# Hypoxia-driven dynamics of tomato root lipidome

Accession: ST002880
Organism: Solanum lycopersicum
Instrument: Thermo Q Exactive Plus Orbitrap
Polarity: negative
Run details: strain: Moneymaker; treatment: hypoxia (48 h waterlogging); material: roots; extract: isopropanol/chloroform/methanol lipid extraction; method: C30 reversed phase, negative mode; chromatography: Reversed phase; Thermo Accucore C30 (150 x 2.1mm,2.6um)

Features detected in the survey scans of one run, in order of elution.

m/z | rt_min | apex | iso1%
293.8700 | 0.31 | 7.8e4 | -
228.9055 | 0.31 | 6.8e4 | -
303.8986 | 0.32 | 3.5e5 | -
144.9163 | 0.32 | 7.9e4 | -
144.8657 | 0.32 | 6.8e4 | -
133.9224 | 0.33 | 4.5e5 | -
114.9328 | 0.33 | 3.9e5 | -
213.9103 | 0.33 | 1.5e5 | -
156.9800 | 0.33 | 1.2e5 | -
163.9209 | 0.33 | 1.0e5 | -
187.9260 | 0.33 | 8.5e4 | -
106.0397 | 0.33 | 8.1e4 | -
113.9249 | 0.34 | 6.8e5 | -
100.9245 | 0.34 | 4.9e5 | -
199.8504 | 0.34 | 4.5e5 | 22
200.8583 | 0.34 | 3.0e5 | -
371.8860 | 0.34 | 8.6e4 | -
197.8560 | 0.34 | 5.6e4 | -
101.9227 | 0.35 | 1.5e5 | -
134.9206 | 0.35 | 1.2e5 | -
304.8986 | 0.35 | 7.9e4 | -
244.8487 | 0.35 | 7.5e4 | -
137.0233 | 0.40 | 6.4e5 | -
159.0653 | 0.40 | 5.6e5 | -
112.9978 | 0.40 | 4.4e5 | -
195.8103 | 0.40 | 3.4e5 | -
201.1127 | 0.40 | 3.0e5 | -
128.9583 | 0.40 | 1.6e5 | -
248.9606 | 0.40 | 1.5e5 | -
215.1285 | 0.40 | 1.1e5 | -
126.0184 | 0.40 | 8.3e4 | -
111.0074 | 0.40 | 7.7e4 | -
158.9900 | 0.40 | 7.4e4 | -
128.0341 | 0.40 | 7.1e4 | -
165.0184 | 0.40 | 6.9e4 | -
115.0024 | 0.40 | 6.3e4 | -
229.1442 | 0.40 | 5.6e4 | -
115.9151 | 0.48 | 9.7e4 | -
146.9221 | 0.50 | 3.6e5 | -
134.9206 | 0.53 | 1.1e5 | -
133.9224 | 0.56 | 4.4e5 | -
115.9593 | 0.57 | 9.2e4 | -
113.9249 | 0.59 | 7.0e5 | -
100.9246 | 0.59 | 4.8e5 | -
490.7860 | 0.59 | 6.8e4 | -
158.8922 | 0.59 | 6.7e4 | -
116.9683 | 0.59 | 5.8e4 | -
193.9308 | 0.61 | 6.3e4 | -
147.9201 | 0.63 | 2.7e5 | 7
119.9230 | 0.66 | 2.2e5 | -
241.9135 | 0.66 | 1.5e5 | -
101.9228 | 0.69 | 1.5e5 | -
134.9206 | 0.69 | 1.4e5 | -
171.9309 | 0.69 | 7.9e4 | -
116.9238 | 0.69 | 7.5e4 | -
130.9278 | 0.71 | 2.3e5 | -
148.9380 | 0.71 | 1.7e5 | -
120.9213 | 0.71 | 6.3e4 | -
342.8551 | 0.73 | 3.8e5 | -
129.9352 | 0.73 | 1.3e5 | -
194.0352 | 0.73 | 8.9e4 | -
144.9167 | 0.73 | 8.5e4 | -
106.9171 | 0.73 | 7.2e4 | -
195.9306 | 0.73 | 5.6e4 | -
236.0827 | 0.73 | 5.5e4 | -
146.9221 | 0.74 | 5.9e5 | 18
174.9255 | 0.74 | 1.6e5 | -
115.9150 | 0.74 | 1.1e5 | -
343.8523 | 0.74 | 1.0e5 | -
341.8574 | 0.76 | 2.7e5 | -
151.9879 | 0.76 | 1.3e5 | -
340.8597 | 0.76 | 1.1e5 | -
102.9321 | 0.76 | 7.1e4 | -
201.1126 | 0.77 | 2.7e5 | -
128.9273 | 0.77 | 1.7e5 | -
197.8073 | 0.77 | 1.7e5 | -
195.8102 | 0.77 | 1.3e5 | -
146.9376 | 0.77 | 1.2e5 | -
112.0027 | 0.77 | 1.1e5 | -
126.0184 | 0.77 | 1.0e5 | -
111.0074 | 0.77 | 8.5e4 | -
215.1284 | 0.77 | 7.3e4 | -
114.0184 | 0.77 | 7.3e4 | -
158.9900 | 0.77 | 6.9e4 | -
190.0139 | 0.77 | 6.4e4 | -
163.0027 | 0.77 | 6.4e4 | -
105.0179 | 0.77 | 6.3e4 | -
147.9201 | 0.80 | 3.3e5 | -
148.9178 | 0.80 | 2.7e5 | -
190.9206 | 0.80 | 1.7e5 | -
146.9302 | 0.80 | 1.2e5 | -
150.9334 | 0.80 | 6.0e4 | -
100.9246 | 0.82 | 5.3e5 | -
216.8534 | 0.82 | 1.4e5 | -
153.8676 | 0.83 | 6.3e5 | -
165.8935 | 0.83 | 6.3e5 | -
183.8971 | 0.83 | 4.1e5 | -
118.9254 | 0.83 | 3.1e5 | -
117.9238 | 0.83 | 1.8e5 | -
112.9457 | 0.86 | 5.7e5 | -
112.9876 | 0.86 | 3.5e5 | -
365.0182 | 0.86 | 3.0e5 | -
173.8682 | 0.86 | 2.2e5 | -
393.0499 | 0.86 | 2.1e5 | -
225.0611 | 0.86 | 1.5e5 | -
337.0781 | 0.89 | 7.1e5 | -
132.8667 | 0.89 | 7.0e5 | -
210.8419 | 0.89 | 6.6e5 | -
157.0497 | 0.89 | 6.6e5 | -
240.0280 | 0.89 | 6.6e5 | -
397.1273 | 0.89 | 6.6e5 | -
118.9295 | 0.89 | 6.5e5 | -
322.8934 | 0.89 | 6.3e5 | -
247.0459 | 0.89 | 6.1e5 | -
348.1011 | 0.89 | 6.0e5 | -
276.8327 | 0.89 | 6.0e5 | -
358.0831 | 0.89 | 5.9e5 | -
366.8749 | 0.89 | 5.8e5 | -
108.9006 | 0.89 | 5.8e5 | -
356.8464 | 0.89 | 5.8e5 | -
354.8492 | 0.89 | 5.2e5 | -
112.9884 | 0.89 | 5.2e5 | -
145.0132 | 0.89 | 5.2e5 | -
365.1093 | 0.89 | 5.1e5 | -
474.1772 | 0.89 | 5.1e5 | -
159.0290 | 0.89 | 5.0e5 | -
312.8648 | 0.89 | 4.7e5 | -
289.0567 | 0.89 | 4.6e5 | -
391.0802 | 0.89 | 4.6e5 | -
187.0241 | 0.89 | 4.5e5 | -
261.1345 | 0.89 | 4.4e5 | -
325.0932 | 0.89 | 4.1e5 | -
266.8040 | 0.89 | 3.9e5 | -
346.8173 | 0.89 | 3.9e5 | -
379.1254 | 0.89 | 3.9e5 | -
267.0280 | 0.89 | 3.8e5 | -
403.1400 | 0.89 | 3.8e5 | -
165.8364 | 0.89 | 3.6e5 | -
437.1581 | 0.89 | 3.6e5 | -
328.1193 | 0.89 | 3.6e5 | -
280.8270 | 0.89 | 3.5e5 | -
222.8679 | 0.89 | 3.5e5 | -
464.1482 | 0.89 | 3.4e5 | -
244.8771 | 0.89 | 3.4e5 | -
318.0905 | 0.89 | 3.3e5 | -
110.8976 | 0.89 | 3.3e5 | -
447.1876 | 0.89 | 2.9e5 | -
213.9634 | 0.89 | 2.9e5 | -
329.0882 | 0.89 | 2.9e5 | -
314.8620 | 0.89 | 2.8e5 | -
369.1324 | 0.89 | 2.8e5 | -
305.0518 | 0.89 | 2.7e5 | -
130.9565 | 0.89 | 2.7e5 | -
152.9951 | 0.89 | 2.7e5 | -
459.1644 | 0.89 | 2.6e5 | -
290.8557 | 0.89 | 2.6e5 | -
464.2290 | 0.89 | 2.5e5 | -
304.8328 | 0.89 | 2.5e5 | -
242.0248 | 0.89 | 2.4e5 | -
439.1741 | 0.89 | 2.3e5 | -
379.1615 | 0.89 | 2.3e5 | -
469.1934 | 0.89 | 2.2e5 | -
399.1242 | 0.89 | 2.1e5 | -
483.1091 | 0.89 | 2.1e5 | -
659.2174 | 0.89 | 2.0e5 | -
172.0243 | 0.89 | 2.0e5 | -
215.0324 | 0.89 | 1.9e5 | -
196.0246 | 0.89 | 1.8e5 | -
217.0351 | 0.89 | 1.7e5 | -
309.1195 | 0.89 | 1.6e5 | -
200.0197 | 0.89 | 1.5e5 | -
129.9745 | 0.89 | 1.3e5 | -
257.0878 | 0.89 | 1.2e5 | -
228.9932 | 0.91 | 7.0e5 | -
162.9115 | 0.91 | 6.6e5 | -
442.8943 | 0.91 | 6.4e5 | -
292.8183 | 0.91 | 6.3e5 | -
370.8344 | 0.91 | 5.0e5 | -
376.9037 | 0.91 | 4.9e5 | -
327.1217 | 0.91 | 4.6e5 | -
250.8334 | 0.91 | 4.0e5 | -
238.8531 | 0.91 | 3.9e5 | -
372.8316 | 0.91 | 3.6e5 | -
174.0844 | 0.91 | 3.6e5 | -
390.8808 | 0.91 | 3.5e5 | -
255.0278 | 0.91 | 3.4e5 | -
357.1220 | 0.91 | 3.2e5 | -
256.9030 | 0.91 | 3.0e5 | -
252.8304 | 0.91 | 3.0e5 | -
435.1878 | 0.91 | 2.3e5 | -
189.0034 | 0.91 | 2.3e5 | -
417.2134 | 0.91 | 2.2e5 | -
425.1590 | 0.91 | 2.1e5 | -
455.1694 | 0.91 | 1.9e5 | -
510.8814 | 0.91 | 1.8e5 | -
449.2035 | 0.91 | 1.8e5 | -
372.8204 | 0.91 | 1.7e5 | -
186.9175 | 0.91 | 1.6e5 | -
271.1037 | 0.91 | 1.5e5 | -
165.0184 | 0.91 | 1.3e5 | -
